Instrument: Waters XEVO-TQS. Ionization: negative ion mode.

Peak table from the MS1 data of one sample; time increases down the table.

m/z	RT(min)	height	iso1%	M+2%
216.963	11.83	1.5e6	-	-
118.945	11.83	1.1e6	-	-
178.998	11.83	9.4e5	-	-
293.081	11.83	7.4e5	-	-
179.190	11.83	6.3e5	-	-
198.077	11.83	5.8e5	-	-
234.952	11.83	5.0e5	-	-
195.964	11.83	4.3e5	-	-
173.236	11.88	3.2e6	-	-
258.767	11.88	1.8e6	-	-
155.182	11.88	1.4e6	-	-
95.320	11.88	1.4e6	-	-
293.209	11.88	7.2e5	-	-
304.860	11.88	5.4e5	-	-
255.566	11.88	4.1e5	-	-
94.552	11.92	1.7e6	-	-
96.985	11.92	1.2e6	-	-
118.881	11.92	1.0e6	-	-
209.024	11.92	8.9e5	-	-
173.685	11.92	7.5e5	-	-
115.040	11.92	7.2e5	-	-
109.214	11.92	5.7e5	-	-
305.244	11.92	3.1e5	-	-
140.777	11.96	1.0e6	-	-
304.988	11.96	9.3e5	-	-
62.091	11.96	9.1e5	-	-
266.833	11.96	6.7e5	-	-
116.897	12.01	3.0e6	-	-
117.025	12.01	2.9e6	-	-
195.196	12.01	1.8e6	-	-
197.180	12.01	1.8e6	-	-
154.606	12.01	1.0e6	-	-
140.457	12.01	1.0e6	-	-
119.329	12.01	8.5e5	-	-
255.694	12.01	7.5e5	-	-
105.692	12.01	3.9e5	-	-
94.488	12.05	2.2e6	-	-
196.924	12.05	1.4e6	-	-
118.817	12.05	1.4e6	-	-
255.310	12.05	1.1e6	-	-
119.201	12.05	8.9e5	-	-
380.783	12.05	5.9e5	-	-
95.128	12.09	2.6e6	-	-
154.542	12.09	1.4e6	-	-
174.517	12.09	9.7e5	-	-
165.234	12.09	7.6e5	-	-
258.639	12.09	7.4e5	-	-
193.083	12.09	7.0e5	-	-
174.581	12.09	6.6e5	-	-
234.184	12.09	6.4e5	-	-
133.094	12.09	4.5e5	-	-
256.526	12.09	3.2e5	-	-
232.647	12.14	1.7e6	-	-
196.732	12.14	1.2e6	-	-
62.027	12.14	8.7e5	-	-
256.655	12.14	5.9e5	-	-
118.689	12.14	5.4e5	-	-
348.903	12.14	3.9e5	-	-
196.604	12.18	1.0e6	-	-
167.282	12.18	8.2e5	-	-
173.941	12.18	7.5e5	-	-
96.921	12.18	6.8e5	-	-
254.862	12.18	4.9e5	-	-
141.097	12.23	2.1e6	-	-
337.124	12.23	9.0e5	-	-
140.521	12.23	8.0e5	-	-
94.424	12.23	7.4e5	-	-
304.796	12.23	6.6e5	-	-
172.852	12.27	3.7e6	-	-
172.788	12.27	3.1e6	-	-
116.704	12.27	2.3e6	-	-
172.532	12.27	1.8e6	-	-
172.468	12.27	1.8e6	-	-
208.896	12.27	1.5e6	-	-
194.427	12.27	1.3e6	-	-
97.689	12.27	7.6e5	-	-
305.116	12.27	6.2e5	-	-
66.189	12.27	6.2e5	-	-
173.300	12.31	1.5e6	-	-
96.665	12.31	1.2e6	-	-
310.557	12.31	5.7e5	-	-
134.631	12.31	4.7e5	-	-
140.841	12.36	1.9e6	-	-
166.962	12.36	1.6e6	-	-
141.033	12.36	1.5e6	-	-
221.124	12.36	9.5e5	-	-
156.975	12.36	7.1e5	-	-
208.832	12.36	6.5e5	-	-
194.555	12.40	1.7e6	-	-
156.591	12.40	6.6e5	-	-
118.753	12.40	6.3e5	-	-
195.132	12.45	1.8e6	-	-
194.684	12.45	1.5e6	-	-
232.455	12.45	1.3e6	-	-
175.029	12.45	1.1e6	-	-
266.833	12.45	1.1e6	-	-
220.676	12.45	1.1e6	-	-
166.578	12.45	1.1e6	-	-
156.783	12.45	1.0e6	-	-
233.160	12.45	1.0e6	-	-
176.822	12.45	5.6e5	-	-
304.668	12.45	4.9e5	-	-
293.081	12.45	4.9e5	-	-
59.338	12.49	2.0e6	-	-
166.642	12.49	1.4e6	-	-
166.706	12.49	1.3e6	-	-
140.777	12.49	1.3e6	-	-
157.039	12.49	1.2e6	-	-
195.196	12.49	1.2e6	-	-
201.022	12.49	8.7e5	-	-
226.758	12.49	7.6e5	-	-
259.023	12.49	5.1e5	-	-
209.152	12.49	4.7e5	-	-
172.724	12.53	3.3e6	-	-
216.642	12.53	2.2e6	-	-
166.514	12.53	1.3e6	-	-
232.711	12.53	1.3e6	-	-
174.709	12.53	1.0e6	-	-
118.817	12.53	9.9e5	-	-
166.450	12.53	8.6e5	-	-
119.073	12.53	6.8e5	-	-
200.765	12.53	6.8e5	-	-
336.740	12.58	1.8e6	-	-
140.649	12.58	1.7e6	-	-
217.091	12.58	1.6e6	-	-
254.990	12.58	8.9e5	-	-
118.881	12.58	8.8e5	-	-
196.604	12.58	8.5e5	-	-
222.980	12.58	8.0e5	-	-
195.708	12.58	7.1e5	-	-
292.633	12.58	6.9e5	-	-
233.031	12.62	2.6e6	-	-
116.576	12.62	2.6e6	-	-
116.769	12.62	2.5e6	-	-
217.219	12.62	1.8e6	-	-
155.246	12.62	9.2e5	-	-
338.789	12.62	5.8e5	-	-
197.308	12.62	4.4e5	-	-
336.932	12.67	1.3e6	-	-
336.804	12.67	1.1e6	-	-
116.448	12.67	8.7e5	-	-
117.409	12.67	7.4e5	-	-
65.741	12.71	1.7e6	-	-
255.182	12.71	8.0e5	-	-
304.924	12.71	5.1e5	-	-
157.231	12.71	3.7e5	-	-
116.897	12.75	2.4e6	-	-
155.182	12.75	1.7e6	-	-
336.676	12.75	1.4e6	-	-
154.606	12.75	1.4e6	-	-
255.118	12.75	8.6e5	-	-
137.128	12.75	8.4e5	-	-
197.244	12.75	6.8e5	-	-
135.207	12.75	5.1e5	-	-
255.246	12.75	5.0e5	-	-
233.288	12.75	4.7e5	-	-
119.329	12.75	4.4e5	-	-
117.217	12.80	3.0e6	-	-
116.961	12.80	2.3e6	-	-
117.281	12.80	2.1e6	-	-
216.835	12.80	1.8e6	-	-
233.096	12.80	1.6e6	-	-
233.160	12.80	1.6e6	-	-
232.967	12.80	1.4e6	-	-
258.895	12.80	1.4e6	-	-
58.442	12.80	1.2e6	-	-
117.345	12.80	1.2e6	-	-
174.773	12.80	1.1e6	-	-
173.813	12.80	8.5e5	-	-
119.137	12.80	6.3e5	-	-
118.561	12.80	4.2e5	-	-
117.153	12.84	2.2e6	-	-
304.732	12.84	9.0e5	-	-
237.129	12.84	5.1e5	-	-
232.839	12.89	1.5e6	-	-
174.645	12.89	9.2e5	-	-
256.975	12.89	6.0e5	-	-
97.177	12.93	7.1e5	-	-
122.787	12.93	5.3e5	-	-
167.026	12.97	2.1e6	-	-
155.054	12.97	2.0e6	-	-
195.196	12.97	1.9e6	-	-
197.052	12.97	1.2e6	-	-
179.190	12.97	8.0e5	-	-
283.158	12.97	8.0e5	-	-
255.502	12.97	6.4e5	-	-
258.511	12.97	6.3e5	-	-
172.532	13.02	3.7e6	-	-
172.724	13.02	2.6e6	-	-
94.616	13.02	2.2e6	-	-
167.154	13.02	1.6e6	-	-
140.649	13.02	1.1e6	-	-
138.088	13.02	1.0e6	-	-
61.835	13.02	8.2e5	-	-
256.718	13.02	5.4e5	-	-
172.916	13.06	4.3e6	-	-
172.980	13.06	3.8e6	-	-
172.596	13.06	3.1e6	-	-
200.701	13.06	8.4e5	-	-
267.089	13.06	7.9e5	-	-
